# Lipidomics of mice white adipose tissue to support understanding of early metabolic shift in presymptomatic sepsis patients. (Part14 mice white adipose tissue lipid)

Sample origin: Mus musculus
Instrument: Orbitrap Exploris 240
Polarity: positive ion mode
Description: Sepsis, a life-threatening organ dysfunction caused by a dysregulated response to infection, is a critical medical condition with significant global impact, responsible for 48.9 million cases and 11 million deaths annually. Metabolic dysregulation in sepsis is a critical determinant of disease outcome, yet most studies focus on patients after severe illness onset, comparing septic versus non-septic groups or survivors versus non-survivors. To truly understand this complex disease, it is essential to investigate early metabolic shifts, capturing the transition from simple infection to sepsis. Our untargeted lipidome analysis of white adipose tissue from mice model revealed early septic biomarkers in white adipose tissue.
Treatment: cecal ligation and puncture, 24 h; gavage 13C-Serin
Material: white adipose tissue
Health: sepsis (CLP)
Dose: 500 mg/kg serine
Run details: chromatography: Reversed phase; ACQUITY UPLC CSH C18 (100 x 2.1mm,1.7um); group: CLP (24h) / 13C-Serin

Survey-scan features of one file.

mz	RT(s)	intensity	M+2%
643.489	624	8.2e5	-
573.449	625	3.3e6	-
817.193	625	2.2e6	67
491.446	625	2.2e6	-
596.525	625	2.0e6	-
862.251	625	1.9e6	-
562.520	625	1.1e6	-
848.616	625	1.3e6	-
638.535	626	1.2e6	-
746.628	627	7.1e5	-
1026.320	627	6.7e6	83
635.443	627	3.2e6	14
619.470	627	3.2e6	-
790.535	627	2.8e6	24
700.551	627	2.1e6	-
864.251	627	1.7e6	-
313.274	627	1.5e6	-
1043.334	627	1.2e6	-
841.645	627	9.0e5	-
820.193	627	8.9e5	-
1054.352	628	6.2e6	91
385.274	628	4.0e6	-
597.488	628	1.2e6	-
359.029	628	8.9e5	-
355.070	629	9.6e5	-
668.618	629	9.3e5	-
705.508	629	8.3e5	-
999.398	629	7.3e5	-
1042.334	629	2.3e6	-
999.154	629	1.0e6	-
963.252	629	9.6e5	-
1281.916	629	9.5e5	-
224.128	629	9.4e5	-
299.062	629	8.3e5	-
782.567	629	7.2e5	-
806.503	630	7.5e5	-
463.450	630	7.1e5	-
1040.328	631	2.4e6	-
1020.220	631	1.9e6	-
662.535	631	1.8e6	-
203.086	631	1.7e6	-
1019.216	631	1.6e6	-
766.538	631	1.1e6	-
1385.977	631	1.0e6	-
695.498	631	8.1e5	-
748.543	631	7.4e5	-
667.494	631	7.1e5	-
748.585	632	5.8e6	13
1041.329	632	2.5e6	-
439.414	632	1.7e6	-
1371.962	632	1.5e6	-
1347.883	632	1.3e6	-
725.535	632	9.4e5	-
792.604	632	7.2e5	-
965.255	632	7.2e5	-
721.508	632	2.4e6	-
778.587	632	1.8e6	-
203.081	632	8.4e5	-
694.497	633	1.7e6	-
796.578	633	1.5e6	-
703.414	633	1.2e6	-
798.630	634	2.0e6	-
1039.314	634	1.2e6	-
1384.970	634	9.7e5	-
737.615	634	9.6e5	-
1025.299	634	7.2e5	-
702.414	635	3.2e6	-
1370.957	635	1.8e6	-
607.393	635	1.0e6	-
794.569	636	6.5e6	-
797.625	636	6.1e6	-
820.622	638	9.0e5	-
537.535	638	7.2e5	-
678.567	639	1.1e6	-
666.566	639	8.4e5	-
339.289	640	2.7e6	-
562.517	640	2.5e6	-
601.471	640	1.0e6	-
461.435	640	7.8e5	-
489.430	641	2.1e6	-
615.439	642	5.1e6	14
984.236	642	2.2e6	82
650.572	642	5.9e6	11
659.465	642	1.8e6	-
613.625	642	1.7e6	10
636.557	643	4.0e6	-
675.439	643	1.6e6	-
563.520	643	9.8e5	-
624.520	644	1.4e6	-
790.612	644	1.2e6	-
652.550	644	8.0e5	-
660.467	644	7.4e5	-
682.540	645	1.1e6	-
685.562	646	8.9e5	-
677.455	646	1.7e6	16
698.573	647	8.6e5	-
656.525	648	6.5e6	-
684.557	648	2.1e6	-
824.615	648	1.6e6	19
680.582	648	1.4e6	-
